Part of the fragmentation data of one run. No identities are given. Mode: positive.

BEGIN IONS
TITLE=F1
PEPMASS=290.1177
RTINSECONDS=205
236.055 100
202.105 21
162.075 5
146.110 4
227.145 4
173.059 4
200.146 4
245.150 4
284.187 3
187.150 3
185.060 3
193.005 3
237.053 3
145.057 3
225.104 3
133.108 3
97.069 3
123.120 3
190.052 3
218.107 3
234.132 3
185.133 3
184.076 3
121.067 2
123.103 2
220.099 2
268.145 2
100.118 2
102.091 2
217.143 2
263.113 2
198.064 2
200.082 2
233.173 2
245.108 2
135.080 2
END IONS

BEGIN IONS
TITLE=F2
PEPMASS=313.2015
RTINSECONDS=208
146.119 100
100.115 78
309.125 37
200.145 18
213.067 17
178.159 16
188.145 16
172.040 14
185.074 12
190.053 12
160.115 12
228.140 10
254.118 10
291.117 10
292.117 10
147.120 8
206.159 7
310.128 7
101.117 6
96.082 6
186.078 6
226.088 6
176.145 5
244.095 5
266.119 5
255.126 5
305.131 4
124.076 4
173.130 4
201.148 4
298.186 4
263.123 4
190.162 4
226.123 4
280.180 4
264.099 4
END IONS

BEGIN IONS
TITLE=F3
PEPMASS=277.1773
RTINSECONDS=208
277.174 100
178.048 83
234.111 72
166.050 71
192.062 10
123.043 6
191.082 6
148.043 5
178.004 5
231.055 4
149.061 4
218.203 4
228.170 4
133.062 4
259.070 4
230.073 4
171.118 3
161.096 3
170.035 3
167.052 3
137.047 3
147.080 3
156.014 3
187.112 3
205.091 3
212.072 3
234.008 3
END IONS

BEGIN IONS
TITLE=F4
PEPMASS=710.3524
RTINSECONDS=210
385.149 100
248.094 81
220.096 60
213.123 36
498.239 27
386.151 20
357.154 11
116.074 8
221.098 8
249.096 6
470.241 6
710.343 5
499.248 5
595.297 4
293.126 4
602.026 4
622.021 4
211.069 4
267.118 4
220.051 4
237.030 3
236.055 3
282.980 3
496.178 3
187.106 3
367.144 3
271.140 3
274.071 3
467.750 3
599.609 3
402.175 3
371.120 3
424.233 3
427.255 3
471.239 3
481.236 3
END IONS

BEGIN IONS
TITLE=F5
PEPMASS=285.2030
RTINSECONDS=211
285.203 100
145.051 14
202.107 13
216.104 4
203.118 4
184.094 4
216.125 4
143.101 3
123.112 3
200.239 3
99.041 3
117.062 3
247.077 3
138.120 3
152.016 3
241.195 3
109.035 3
204.040 3
216.072 3
195.122 2
184.124 2
145.096 2
144.066 2
146.057 2
209.073 2
210.973 2
221.133 2
226.046 2
186.018 2
251.118 2
261.137 2
96.046 2
144.097 2
END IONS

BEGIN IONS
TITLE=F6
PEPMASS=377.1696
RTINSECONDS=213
234.113 100
178.049 57
192.065 21
179.053 10
235.116 7
202.106 3
166.048 3
232.097 3
236.120 2
256.999 2
240.015 2
192.038 2
257.058 1
263.053 1
167.048 1
147.048 1
247.084 1
166.028 1
313.206 1
258.023 1
227.142 1
121.033 1
285.189 1
106.063 1
326.189 1
297.151 1
END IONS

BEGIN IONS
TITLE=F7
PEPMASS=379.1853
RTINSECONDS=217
220.096 100
234.112 20
178.050 11
166.051 10
220.060 10
221.099 9
204.065 6
222.076 5
232.061 3
241.122 3
164.038 2
109.064 2
247.935 2
248.093 2
223.082 2
101.049 2
144.044 2
236.116 2
177.094 2
203.075 2
311.979 2
250.086 2
269.152 2
121.068 2
331.147 2
251.133 2
219.105 2
235.117 2
359.190 2
209.125 2
332.218 2
127.072 2
162.037 1
261.131 1
232.017 1
201.009 1
END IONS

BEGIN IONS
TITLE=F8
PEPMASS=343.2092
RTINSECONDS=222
343.208 100
266.087 19
325.198 11
195.140 11
202.109 11
145.047 8
326.198 8
233.145 7
213.162 7
217.079 7
165.020 6
189.115 6
231.084 5
125.062 5
203.085 5
143.034 5
194.089 5
208.089 5
269.172 5
308.206 5
135.116 5
269.140 5
186.120 5
264.073 5
147.114 5
249.047 5
277.176 5
145.100 5
184.095 5
157.108 4
171.115 4
196.900 4
162.136 4
196.139 4
261.150 4
98.986 4
END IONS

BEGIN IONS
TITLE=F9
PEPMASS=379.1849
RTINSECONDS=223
234.113 100
178.051 66
192.063 23
235.114 15
179.053 10
164.033 7
166.050 6
123.119 5
377.194 5
147.044 5
163.036 5
227.151 4
218.079 4
145.099 4
149.024 4
187.095 4
293.099 4
241.127 3
165.057 3
205.086 3
232.097 3
337.186 3
148.086 3
212.914 3
269.150 3
273.140 3
159.064 3
143.122 3
265.054 3
136.964 3
299.174 3
339.230 3
189.126 2
334.192 2
156.092 2
157.086 2
END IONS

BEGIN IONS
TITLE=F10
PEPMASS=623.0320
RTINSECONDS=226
540.009 100
623.035 91
477.992 37
558.019 32
475.995 23
393.971 22
455.989 21
413.978 16
415.975 15
331.955 13
541.010 12
351.961 9
289.943 8
457.984 7
478.990 5
290.928 5
373.964 5
269.938 5
329.959 5
353.958 5
287.950 4
311.948 4
395.967 4
291.940 4
559.021 4
267.941 4
349.964 3
333.949 3
END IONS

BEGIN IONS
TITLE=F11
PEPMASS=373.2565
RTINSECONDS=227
373.256 100
247.935 11
202.114 8
355.954 7
290.931 6
174.084 6
233.099 6
211.091 6
355.246 6
224.122 6
213.141 6
223.104 5
213.028 5
265.948 5
123.118 5
258.149 5
95.087 5
288.982 5
271.940 5
157.097 5
138.990 4
256.175 4
147.117 4
159.112 4
130.072 4
185.132 4
125.098 4
207.968 4
188.066 4
201.044 4
213.163 4
228.065 4
296.196 4
314.116 4
END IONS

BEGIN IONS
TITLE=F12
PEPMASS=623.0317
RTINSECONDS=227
540.006 100
623.031 91
477.989 39
558.016 33
475.993 23
393.970 22
455.987 21
413.976 15
415.972 15
331.954 12
541.011 11
351.959 8
289.942 8
457.984 6
478.986 6
287.947 5
353.956 5
290.928 5
373.964 5
395.968 4
559.018 4
269.937 4
311.948 4
352.945 4
333.949 3
125.993 3
291.937 3
END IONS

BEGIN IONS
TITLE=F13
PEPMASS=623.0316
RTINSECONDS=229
540.006 100
623.033 90
477.990 36
558.017 32
475.993 22
393.971 21
455.987 19
413.977 15
415.972 13
331.953 13
541.009 9
351.961 8
457.983 7
289.942 7
373.964 4
478.991 4
291.938 4
395.964 4
290.928 4
353.957 4
333.949 4
559.021 4
287.948 4
269.937 3
125.992 3
END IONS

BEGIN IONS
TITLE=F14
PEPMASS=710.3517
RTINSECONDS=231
385.150 100
248.093 98
220.096 53
498.236 43
213.124 29
386.151 28
249.095 12
622.033 11
357.149 10
499.256 9
470.225 8
387.158 8
211.140 8
221.105 7
602.028 7
268.120 6
623.023 6
327.113 6
423.164 6
116.071 6
319.150 6
125.073 6
221.032 6
611.228 6
290.181 6
347.084 6
467.173 6
130.070 5
493.184 5
527.156 5
641.957 5
313.190 5
321.170 5
256.144 5
263.200 5
417.096 5
END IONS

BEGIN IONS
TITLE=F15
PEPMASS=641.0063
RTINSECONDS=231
602.021 100
213.125 36
603.020 26
640.998 18
130.062 16
174.073 15
253.046 12
246.118 12
621.988 12
234.176 11
326.193 11
371.171 11
536.222 10
235.119 10
289.961 10
233.121 9
313.050 9
432.139 9
606.328 9
256.999 9
263.143 9
523.599 9
127.113 9
185.139 9
369.120 9
426.218 9
599.207 9
613.351 9
252.076 9
120.083 9
186.050 9
506.214 9
391.203 8
582.029 8
515.227 8
561.170 8
END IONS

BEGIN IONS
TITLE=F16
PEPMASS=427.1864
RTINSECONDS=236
234.113 100
178.051 50
266.082 43
192.065 21
235.115 13
267.078 13
202.106 9
166.050 8
179.054 6
228.127 5
275.207 4
184.138 4
234.032 4
218.042 3
257.190 3
195.056 3
236.061 3
171.119 3
103.061 3
126.056 3
273.066 3
245.152 2
167.069 2
161.064 2
205.075 2
285.182 2
145.093 2
163.113 2
229.189 2
123.125 2
209.143 2
319.047 2
175.039 2
253.149 2
293.116 2
121.067 2
END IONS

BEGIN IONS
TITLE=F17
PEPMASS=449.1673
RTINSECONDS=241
336.083 100
337.095 24
449.164 20
202.107 12
290.086 9
221.124 8
447.273 7
255.150 7
423.182 7
120.014 7
259.191 7
268.966 7
402.976 7
431.180 7
117.072 7
149.089 6
413.223 6
205.058 6
255.116 6
153.092 6
172.068 6
268.079 6
338.089 6
229.204 6
236.159 6
216.116 6
187.063 6
225.110 6
149.133 5
273.174 5
140.148 5
180.073 5
365.202 5
170.054 5
203.041 5
369.043 5
END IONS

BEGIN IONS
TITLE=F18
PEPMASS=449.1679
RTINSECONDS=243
336.082 100
449.166 36
215.072 10
290.083 9
271.163 9
304.096 8
129.106 8
289.169 8
417.135 8
268.096 8
145.109 7
290.165 7
322.683 7
337.092 7
325.122 6
192.072 6
277.057 6
327.133 6
127.041 6
195.039 6
318.072 6
213.127 6
225.082 6
379.186 6
107.047 5
174.104 5
162.066 5
241.072 5
321.084 5
182.045 5
445.918 5
391.213 5
228.121 5
140.146 5
173.121 5
211.145 5
END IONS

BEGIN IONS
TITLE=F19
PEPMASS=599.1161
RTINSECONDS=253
311.052 100
279.026 18
312.058 15
280.032 2
251.034 2
313.052 2
312.022 2
184.138 1
229.154 1
157.133 1
554.226 1
214.095 1
490.118 1
425.086 1
258.087 1
END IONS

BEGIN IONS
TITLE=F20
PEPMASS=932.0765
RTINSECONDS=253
311.052 100
312.057 18
279.027 17
313.060 4
280.029 3
543.258 3
109.032 2
760.115 2
570.771 2
622.023 2
542.268 2
506.142 2
297.147 2
251.024 1
254.153 1
583.053 1
309.142 1
260.180 1
433.102 1
570.636 1
301.919 1
456.239 1
618.380 1
185.175 1
332.161 1
707.125 1
352.081 1
484.192 1
506.818 1
324.956 1
893.716 1
499.292 1
754.359 1
929.337 1
151.069 1
196.101 1
END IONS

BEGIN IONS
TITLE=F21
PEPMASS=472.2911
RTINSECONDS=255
258.170 100
216.123 88
371.219 45
123.119 31
202.113 31
159.067 26
145.051 23
217.124 21
324.213 17
242.133 13
218.141 12
201.107 11
325.222 10
331.181 9
472.287 9
162.078 9
372.219 9
285.194 9
163.081 8
470.273 7
405.147 7
284.188 7
332.193 7
159.115 7
333.201 6
184.170 6
424.295 6
115.042 6
289.198 6
108.085 6
133.098 6
263.048 6
259.184 6
101.031 5
145.099 5
242.162 5
END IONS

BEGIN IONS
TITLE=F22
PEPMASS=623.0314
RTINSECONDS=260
540.005 100
623.032 98
477.989 40
558.017 34
475.993 24
393.969 23
455.986 23
415.973 16
413.977 14
331.954 13
541.010 11
351.960 9
289.943 7
457.986 6
353.956 4
287.946 4
333.947 4
291.938 4
290.927 4
478.985 4
559.019 4
329.958 4
373.965 3
395.967 3
END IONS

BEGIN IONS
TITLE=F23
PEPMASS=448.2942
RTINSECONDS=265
448.297 100
276.113 9
218.157 8
333.194 8
121.082 8
239.181 8
221.054 7
446.273 7
136.110 7
95.091 7
289.098 7
274.092 6
156.080 6
362.198 6
399.170 6
433.216 6
159.100 6
160.082 6
230.105 6
145.030 6
293.208 6
352.973 6
251.126 5
152.107 5
308.222 5
445.289 5
234.141 5
191.021 5
317.088 5
346.197 5
348.725 5
401.243 5
406.061 5
275.209 5
185.131 5
258.113 5
END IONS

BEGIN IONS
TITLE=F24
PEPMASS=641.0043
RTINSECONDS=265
602.021 100
216.121 17
460.248 14
260.102 12
603.048 11
320.993 10
251.123 10
405.094 10
579.279 10
309.086 9
455.988 9
199.145 8
201.128 8
395.245 8
623.332 8
387.089 8
396.848 8
557.166 8
427.939 8
539.927 8
639.013 8
349.195 7
195.143 7
406.139 7
296.075 7
237.135 7
217.142 7
261.119 7
273.147 7
353.230 7
471.136 7
END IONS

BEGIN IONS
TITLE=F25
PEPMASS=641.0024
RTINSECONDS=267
602.020 100
639.290 10
603.018 10
603.075 10
321.107 9
586.273 9
639.384 9
393.968 8
424.521 8
409.196 8
362.292 8
296.084 8
379.176 8
554.975 8
169.991 7
454.731 7
308.178 7
436.952 7
559.195 7
260.095 7
376.162 7
445.251 7
622.023 7
183.162 6
399.165 6
403.069 6
207.140 6
256.083 6
277.092 6
310.144 6
365.180 6
544.283 6
END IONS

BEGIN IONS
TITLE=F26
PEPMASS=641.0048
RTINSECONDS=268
602.024 100
582.019 19
115.056 10
640.997 9
269.085 9
297.085 8
318.905 8
409.183 7
593.352 7
172.108 6
380.120 6
211.156 6
302.138 6
268.091 6
289.183 6
166.084 6
574.214 6
603.025 6
519.128 6
223.129 6
245.026 6
319.208 6
389.199 5
544.274 5
638.971 5
251.057 5
331.201 5
367.172 5
243.929 5
254.928 5
639.385 5
322.201 5
546.140 5
346.212 5
403.190 5
599.305 5
END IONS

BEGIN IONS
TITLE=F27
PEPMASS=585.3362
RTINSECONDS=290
371.216 100
216.125 80
202.110 51
324.217 34
123.116 33
585.337 26
325.221 14
372.224 13
125.096 13
159.066 11
331.186 10
102.092 10
558.028 10
145.055 9
203.106 8
397.237 8
115.036 7
162.079 7
242.136 7
228.125 6
97.063 5
284.178 5
329.171 5
253.025 5
112.084 4
538.339 4
289.957 4
217.119 4
543.368 4
158.080 4
99.046 4
140.137 4
121.104 4
217.141 4
233.172 4
310.234 4
END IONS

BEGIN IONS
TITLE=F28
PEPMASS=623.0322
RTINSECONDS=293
540.006 100
623.032 98
477.988 40
558.017 35
475.993 23
393.971 21
455.987 19
413.976 15
415.974 13
541.010 13
331.953 10
351.961 8
289.945 7
457.984 6
353.957 5
373.966 5
287.950 5
395.966 5
269.937 4
478.988 4
333.950 4
291.940 4
END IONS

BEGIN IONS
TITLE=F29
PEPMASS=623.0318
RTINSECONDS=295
540.005 100
623.031 99
477.990 38
558.015 35
393.970 22
475.993 22
455.986 19
413.974 15
415.972 14
541.008 14
331.953 13
351.959 10
289.942 7
457.983 6
478.989 5
559.018 5
353.955 5
373.962 5
329.958 5
395.968 5
269.936 4
287.948 4
333.949 4
311.948 4
END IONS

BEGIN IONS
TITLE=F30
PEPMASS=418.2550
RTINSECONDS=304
151.115 100
125.102 81
264.103 79
397.156 74
105.072 71
323.236 66
186.105 60
205.139 56
181.002 55
207.092 54
331.215 53
175.144 52
375.222 51
135.114 50
183.106 50
273.096 50
349.234 50
242.080 49
END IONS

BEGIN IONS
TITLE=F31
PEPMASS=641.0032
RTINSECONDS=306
602.026 100
603.022 21
140.068 18
290.993 17
540.012 17
173.127 17
201.127 16
179.062 14
415.031 14
291.207 13
623.035 12
621.138 12
335.215 12
540.300 12
313.134 11
97.068 11
321.164 10
249.067 10
357.193 10
216.133 10
307.026 10
482.219 10
193.995 10
END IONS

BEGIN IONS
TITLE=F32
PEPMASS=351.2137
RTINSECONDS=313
351.212 100
187.027 12
203.062 11
333.177 11
205.038 9
246.074 7
211.072 7
221.065 7
202.111 6
349.195 6
145.054 5
211.095 5
285.187 5
171.121 5
230.146 5
161.133 5
199.067 5
212.100 5
146.020 4
269.943 4
201.024 4
153.025 4
207.114 4
335.969 4
238.138 4
269.044 4
311.992 4
155.017 4
271.190 4
150.098 4
275.054 4
228.116 3
280.153 3
END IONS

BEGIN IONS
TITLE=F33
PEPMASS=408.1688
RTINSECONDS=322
149.060 100
315.112 41
259.049 39
121.029 25
287.080 18
217.083 15
167.071 9
150.064 8
297.100 8
195.101 6
316.114 6
241.038 5
269.070 4
260.052 3
223.028 3
277.057 3
279.091 3
205.014 2
313.095 2
235.093 2
333.120 2
122.032 2
227.060 2
271.087 2
139.029 2
261.051 1
263.044 1
288.083 1
317.112 1
251.054 1
319.104 1
103.011 1
305.087 1
151.061 1
298.104 1
END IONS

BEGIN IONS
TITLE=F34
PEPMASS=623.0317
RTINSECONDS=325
623.032 100
540.006 97
477.988 38
558.017 34
393.971 23
475.994 20
455.988 18
415.972 15
413.976 13
331.952 11
541.009 10
351.958 7
289.943 7
457.983 6
290.929 5
311.946 5
353.956 5
287.947 4
478.988 4
291.939 4
559.020 4
269.937 4
329.957 4
333.947 4
352.945 4
416.964 4
END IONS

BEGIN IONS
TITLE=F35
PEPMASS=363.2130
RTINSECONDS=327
363.212 100
249.109 15
331.190 12
201.999 7
164.997 6
245.236 6
119.091 5
123.114 5
174.993 5
158.960 5
204.116 5
259.050 5
297.061 5
350.223 5
247.091 4
95.085 4
145.104 4
177.134 4
355.171 4
197.044 4
205.034 4
234.150 4
329.154 4
180.179 4
247.051 4
351.148 4
END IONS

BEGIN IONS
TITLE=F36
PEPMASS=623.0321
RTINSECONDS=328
623.032 100
540.007 96
477.990 36
558.018 33
475.992 22
393.972 19
455.987 16
413.976 13
415.971 12
541.009 11
331.954 9
457.984 7
351.961 7
289.944 6
373.964 5
391.973 5
353.954 4
291.938 4
559.022 4
478.988 4
329.957 4
395.967 4
END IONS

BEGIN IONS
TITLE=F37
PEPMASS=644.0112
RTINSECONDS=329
335.219 100
318.300 54
331.188 41
644.011 18
336.221 16
282.277 15
319.305 15
337.234 13
333.200 11
286.990 10
602.037 10
332.190 9
602.011 9
149.137 7
340.291 6
300.285 6
353.183 5
259.122 5
587.207 5
153.014 4
154.053 4
642.401 4
104.072 4
185.139 4
371.101 4
461.207 4
367.203 4
479.067 4
126.099 4
273.100 4
275.194 4
346.117 4
642.366 4
261.167 4
282.244 4
287.130 4
END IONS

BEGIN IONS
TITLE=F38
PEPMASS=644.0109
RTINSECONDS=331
318.299 100
333.203 46
335.219 40
331.190 27
300.285 21
319.293 14
602.023 13
337.231 10
336.227 9
282.286 8
271.064 8
195.102 7
334.191 6
195.077 6
189.046 6
332.184 6
587.288 5
519.990 5
214.126 5
211.110 5
363.252 5
146.107 5
329.154 5
253.193 5
135.119 5
205.118 5
316.949 5
411.206 5
150.132 5
198.129 4
357.131 4
END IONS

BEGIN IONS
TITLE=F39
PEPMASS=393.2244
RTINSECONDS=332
393.225 100
247.093 38
279.121 23
365.229 16
235.107 9
263.086 8
285.112 8
361.197 7
234.088 6
278.110 6
273.103 5
202.112 5
366.240 5
261.110 5
161.062 4
362.197 4
287.120 4
347.183 4
109.107 4
365.271 4
228.936 4
289.035 3
248.103 3
145.103 3
163.027 3
181.053 3
353.126 3
190.129 3
208.952 3
326.214 3
199.089 3
374.231 3
END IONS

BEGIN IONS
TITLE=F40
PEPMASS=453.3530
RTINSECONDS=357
313.272 100
453.355 97
314.272 22
282.275 20
399.243 12
239.232 9
335.192 8
400.251 8
187.146 7
240.241 6
147.117 5
353.200 4
194.104 4
98.990 4
177.174 4
161.137 4
175.147 4
199.147 4
213.160 4
294.227 4
109.100 3
160.118 3
189.165 3
196.061 3
97.105 3
219.175 3
191.178 3
271.173 3
168.025 3
175.073 3
201.141 3
216.081 3
285.157 3
283.277 3
299.210 3
125.097 3
END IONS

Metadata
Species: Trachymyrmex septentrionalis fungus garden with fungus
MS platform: maXis
Study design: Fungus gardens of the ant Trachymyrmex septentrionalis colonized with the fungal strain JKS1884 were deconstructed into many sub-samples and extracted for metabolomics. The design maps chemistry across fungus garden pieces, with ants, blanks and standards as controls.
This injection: extract: dichloromethane-methanol 2:1; material: fungus garden; strain: JKS1884; method: C18 reverse phase, ESI positive, maXis Q-TOF
Title: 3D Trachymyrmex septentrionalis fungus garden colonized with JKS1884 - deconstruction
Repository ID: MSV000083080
